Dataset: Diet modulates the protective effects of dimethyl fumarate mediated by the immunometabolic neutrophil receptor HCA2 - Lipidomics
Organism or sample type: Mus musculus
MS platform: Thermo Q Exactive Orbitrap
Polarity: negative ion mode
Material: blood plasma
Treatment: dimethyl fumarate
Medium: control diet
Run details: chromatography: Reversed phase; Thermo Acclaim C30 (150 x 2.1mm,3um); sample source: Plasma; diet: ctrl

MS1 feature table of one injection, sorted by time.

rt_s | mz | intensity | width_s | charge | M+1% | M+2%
719 | 1576.192 | 1.4e5 | 17 | 1 | 97 | 60
719 | 864.577 | 1.1e5 | 14 | 1 | 43 | -
719 | 428.070 | 1.1e5 | 9 | - | - | -
719 | 498.785 | 9.1e4 | 23 | - | - | -
722 | 704.562 | 7.9e5 | 19 | 1 | 45 | 10
722 | 832.570 | 2.9e5 | 16 | 1 | 48 | -
722 | 900.554 | 2.1e5 | 16 | 1 | 50 | -
722 | 906.587 | 2.0e5 | 17 | 1 | 54 | -
722 | 1602.208 | 1.5e5 | 16 | 1 | 101 | 65
722 | 1645.199 | 1.2e5 | 24 | 1 | 71 | -
722 | 974.574 | 1.1e5 | 17 | 1 | 53 | -
722 | 814.563 | 1.0e5 | 14 | 1 | 39 | -
722 | 1672.200 | 9.7e4 | 16 | - | - | -
722 | 1714.165 | 6.7e4 | 10 | - | - | -
722 | 1876.155 | 6.6e4 | 15 | 1 | 69 | -
722 | 946.544 | 6.5e4 | 12 | - | - | -
722 | 855.660 | 5.2e4 | 27 | - | - | -
722 | 1014.530 | 5.2e4 | 13 | - | - | -
722 | 785.592 | 5.1e4 | 14 | - | - | -
722 | 1059.562 | 4.7e4 | 21 | - | - | -
722 | 790.540 | 4.2e4 | 20 | - | - | -
724 | 908.641 | 1.8e5 | 22 | - | - | -
724 | 968.544 | 1.6e5 | 16 | - | - | -
724 | 916.647 | 1.2e5 | 15 | 1 | 63 | -
724 | 1265.538 | 1.1e5 | 31 | - | - | -
724 | 1036.531 | 1.1e5 | 15 | 1 | 63 | -
724 | 837.586 | 9.7e4 | 19 | - | - | -
724 | 1681.225 | 8.2e4 | 15 | 1 | 74 | -
724 | 1740.181 | 8.0e4 | 13 | 1 | 69 | -
724 | 1808.176 | 8.0e4 | 19 | - | - | -
724 | 1104.519 | 7.6e4 | 17 | - | - | -
724 | 1748.213 | 6.9e4 | 10 | - | - | -
724 | 1110.549 | 6.4e4 | 15 | - | - | -
724 | 1615.214 | 6.2e4 | 12 | - | - | -
724 | 1673.182 | 6.0e4 | 14 | - | - | -
724 | 2011.136 | 5.4e4 | 14 | - | - | -
724 | 1849.148 | 5.1e4 | 13 | - | - | -
724 | 1011.551 | 5.1e4 | 20 | - | - | -
724 | 1916.131 | 4.6e4 | 10 | - | - | -
724 | 1212.538 | 4.6e4 | 20 | - | - | -
724 | 1816.200 | 4.5e4 | 12 | - | - | -
724 | 943.563 | 4.2e4 | 17 | - | - | -
724 | 1885.186 | 4.1e4 | 10 | 1 | 93 | -
727 | 936.598 | 7.7e5 | 17 | 1 | 55 | -
727 | 858.586 | 7.3e5 | 17 | 1 | 56 | 16
727 | 1466.877 | 6.8e5 | 15 | 1 | 87 | 38
727 | 926.572 | 6.0e5 | 17 | 1 | 54 | 17
727 | 994.559 | 4.7e5 | 17 | 1 | 50 | 17
727 | 1004.586 | 4.6e5 | 17 | 1 | 57 | -
727 | 808.587 | 3.7e5 | 17 | 1 | 45 | -
727 | 1062.546 | 3.2e5 | 20 | 1 | 55 | 20
727 | 1072.574 | 2.6e5 | 17 | 1 | 64 | -
727 | 1130.531 | 2.2e5 | 20 | 1 | 57 | 22
727 | 815.633 | 1.9e5 | 15 | - | - | -
727 | 1140.562 | 1.9e5 | 14 | 1 | 58 | -
727 | 820.552 | 1.4e5 | 12 | 1 | 54 | -
727 | 674.515 | 1.4e5 | 12 | - | - | -
727 | 1208.550 | 1.3e5 | 17 | 1 | 60 | 58
727 | 786.614 | 1.1e5 | 12 | 1 | 40 | -
727 | 838.562 | 9.9e4 | 17 | 1 | 62 | -
727 | 1266.506 | 9.5e4 | 20 | 1 | 58 | -
727 | 1332.523 | 9.5e4 | 31 | - | - | -
727 | 780.567 | 8.4e4 | 20 | 1 | 75 | 59
727 | 1534.865 | 8.3e4 | 12 | 1 | 95 | -
727 | 1118.531 | 7.1e4 | 26 | - | - | -
727 | 1145.553 | 6.9e4 | 37 | - | - | -
727 | 1400.510 | 6.7e4 | 21 | - | - | -
727 | 1334.492 | 6.1e4 | 17 | - | - | -
727 | 1818.186 | 5.9e4 | 12 | 1 | 75 | -
727 | 1126.547 | 5.9e4 | 23 | - | - | -
727 | 1213.540 | 5.5e4 | 30 | - | - | -
727 | 790.524 | 5.4e4 | 12 | - | - | -
727 | 1751.191 | 5.4e4 | 12 | - | - | -
727 | 984.530 | 5.3e4 | 14 | 1 | 89 | 76
727 | 1537.204 | 5.3e4 | 10 | - | - | -
727 | 1144.554 | 5.1e4 | 17 | - | - | -
727 | 1809.156 | 4.9e4 | 14 | - | - | -
727 | 1079.536 | 4.8e4 | 17 | - | - | -
727 | 1344.529 | 4.8e4 | 12 | - | - | -
727 | 1281.527 | 4.8e4 | 20 | - | - | -
727 | 1402.481 | 4.8e4 | 14 | - | - | -
727 | 1187.523 | 4.7e4 | 23 | - | - | -
727 | 1944.144 | 4.5e4 | 12 | - | - | -
727 | 918.548 | 4.5e4 | 17 | - | - | -
727 | 1076.569 | 4.4e4 | 17 | - | - | -
727 | 848.555 | 4.2e4 | 14 | - | - | -
727 | 1254.503 | 4.2e4 | 17 | - | - | -
729 | 1198.520 | 1.5e5 | 20 | 1 | 59 | -
729 | 871.660 | 8.5e4 | 14 | - | - | -
729 | 1276.536 | 8.3e4 | 17 | 1 | 58 | 63
729 | 740.608 | 8.0e4 | 12 | - | - | -
729 | 916.542 | 5.0e4 | 14 | - | - | -
729 | 1052.520 | 4.5e4 | 9 | 1 | 80 | -
729 | 876.578 | 4.0e4 | 9 | - | - | -
731 | 512.801 | 1.1e5 | 15 | - | - | -
734 | 860.545 | 1.8e5 | 15 | - | - | -
734 | 836.509 | 1.3e5 | 15 | 1 | 49 | -
734 | 730.543 | 9.4e4 | 20 | 1 | 45 | -
734 | 928.533 | 8.8e4 | 11 | - | - | -
734 | 772.634 | 8.0e4 | 9 | - | - | -
734 | 996.521 | 7.3e4 | 9 | - | - | -
734 | 1171.534 | 5.2e4 | 17 | - | - | -
736 | 1116.502 | 3.3e5 | 13 | 1 | 53 | -
736 | 768.520 | 3.1e5 | 17 | 1 | 47 | -
736 | 836.546 | 2.5e5 | 13 | 1 | 53 | -
736 | 1184.489 | 1.9e5 | 11 | 1 | 68 | -
736 | 889.585 | 1.9e5 | 13 | 1 | 54 | -
736 | 861.545 | 1.7e5 | 16 | - | - | -
736 | 904.534 | 1.3e5 | 13 | - | - | -
736 | 1252.474 | 1.2e5 | 11 | - | - | -
736 | 904.495 | 1.0e5 | 13 | 1 | 51 | -
736 | 972.527 | 9.9e4 | 11 | - | - | -
736 | 929.534 | 9.4e4 | 13 | - | - | -
736 | 997.519 | 8.3e4 | 11 | - | - | -
736 | 884.599 | 7.6e4 | 11 | 1 | 73 | -
736 | 520.912 | 7.1e4 | 20 | - | - | -
736 | 588.900 | 7.0e4 | 18 | - | - | -
736 | 1065.506 | 6.8e4 | 11 | - | - | -
736 | 1522.164 | 6.5e4 | 11 | - | - | -
736 | 972.482 | 6.4e4 | 13 | - | - | -
736 | 952.588 | 5.2e4 | 13 | - | - | -
736 | 895.629 | 4.0e4 | 9 | - | - | -
736 | 656.888 | 4.0e4 | 15 | - | - | -
738 | 980.527 | 7.9e5 | 13 | 1 | 52 | 17
738 | 1048.515 | 5.0e5 | 13 | 1 | 56 | -
738 | 832.447 | 1.8e5 | 13 | - | - | -
738 | 822.418 | 1.7e5 | 8 | - | - | -
738 | 834.523 | 1.3e5 | 13 | - | - | -
738 | 902.509 | 7.5e4 | 11 | 1 | 91 | -
742 | 738.511 | 2.6e5 | 14 | 1 | 44 | -
742 | 956.678 | 2.1e5 | 14 | 1 | 59 | -
742 | 971.500 | 7.0e4 | 24 | - | - | -
742 | 934.618 | 6.5e4 | 26 | - | - | -
742 | 902.562 | 6.1e4 | 24 | - | - | -
745 | 726.547 | 5.8e5 | 21 | 1 | 43 | -
745 | 866.631 | 4.6e5 | 26 | 1 | 57 | -
745 | 814.599 | 4.6e5 | 19 | 1 | 51 | -
745 | 834.569 | 4.2e5 | 16 | 1 | 48 | -
745 | 1522.902 | 2.3e5 | 13 | 1 | 88 | -
745 | 704.513 | 1.7e5 | 14 | - | - | -
745 | 814.562 | 7.8e4 | 14 | - | - | -
745 | 1159.476 | 6.8e4 | 18 | - | - | -
745 | 1226.459 | 5.7e4 | 18 | - | - | -
748 | 1549.381 | 6.3e5 | 16 | 1 | 64 | -
748 | 980.586 | 5.5e5 | 24 | 1 | 54 | -
748 | 343.995 | 5.3e5 | 90 | 1 | 11 | -
748 | 908.603 | 5.0e5 | 21 | 1 | 57 | 18
748 | 835.525 | 4.8e5 | 13 | 1 | 33 | -
748 | 1514.884 | 4.6e5 | 13 | 2 | 213 | -
748 | 780.594 | 4.6e5 | 16 | 1 | 51 | 15
748 | 293.176 | 4.1e5 | 43 | 1 | 22 | -
748 | 1022.498 | 4.0e5 | 16 | 1 | 53 | 20
748 | 870.670 | 3.8e5 | 13 | - | - | -
748 | 2280.495 | 3.3e5 | 13 | 1 | 103 | 79
748 | 764.528 | 2.9e5 | 13 | - | - | -
748 | 822.604 | 2.5e5 | 16 | 1 | 64 | -
748 | 976.590 | 2.5e5 | 24 | - | - | -
748 | 1582.873 | 2.5e5 | 13 | 2 | 195 | -
748 | 1502.096 | 2.5e5 | 13 | - | - | -
748 | 824.665 | 2.4e5 | 10 | - | - | -
748 | 982.694 | 2.4e5 | 13 | 1 | 77 | -
748 | 808.506 | 2.3e5 | 16 | 1 | 59 | 40
748 | 325.185 | 2.2e5 | 16 | - | - | -
748 | 1524.079 | 2.2e5 | 13 | - | - | -
748 | 1550.155 | 2.1e5 | 10 | 1 | 103 | -
748 | 1617.368 | 1.9e5 | 13 | - | - | -
748 | 896.476 | 1.8e5 | 13 | - | - | -
748 | 1562.895 | 1.6e5 | 16 | 1 | 84 | 50
748 | 2349.484 | 1.6e5 | 16 | 1 | 74 | -
748 | 378.154 | 1.5e5 | 33 | - | - | -
748 | 2254.420 | 1.5e5 | 10 | - | - | -
748 | 1618.145 | 1.5e5 | 10 | - | - | -
748 | 862.560 | 1.4e5 | 16 | - | - | -
748 | 311.169 | 1.4e5 | 16 | - | - | -
748 | 370.225 | 1.4e5 | 16 | - | - | -
748 | 2277.502 | 1.4e5 | 16 | - | - | -
748 | 2319.511 | 1.4e5 | 13 | - | - | -
748 | 1218.199 | 1.3e5 | 10 | - | - | -
748 | 870.551 | 1.3e5 | 19 | 1 | 28 | -
748 | 1533.799 | 1.3e5 | 13 | 1 | 117 | -
748 | 1687.140 | 1.2e5 | 13 | - | - | -
748 | 370.476 | 1.2e5 | 13 | - | - | -
748 | 339.200 | 1.2e5 | 19 | - | - | -
748 | 315.042 | 1.2e5 | 16 | - | - | -
748 | 1547.159 | 1.1e5 | 13 | - | - | -
748 | 1916.185 | 1.1e5 | 13 | - | - | -
748 | 1481.144 | 1.0e5 | 13 | - | - | -
748 | 876.494 | 1.0e5 | 16 | - | - | -
748 | 353.201 | 8.5e4 | 13 | - | - | -
748 | 1286.189 | 7.8e4 | 13 | - | - | -
748 | 1657.160 | 7.8e4 | 24 | - | - | -
748 | 1630.883 | 7.6e4 | 16 | 1 | 103 | -
748 | 964.466 | 7.5e4 | 13 | - | - | -
748 | 1588.171 | 7.2e4 | 21 | 1 | 130 | -
748 | 1650.860 | 6.5e4 | 13 | 2 | 182 | -
748 | 944.480 | 6.2e4 | 16 | - | - | -
748 | 861.598 | 6.1e4 | 35 | - | - | -
748 | 968.525 | 5.7e4 | 13 | - | - | -
748 | 397.227 | 5.4e4 | 18 | - | - | -
748 | 409.312 | 4.9e4 | 21 | - | - | -
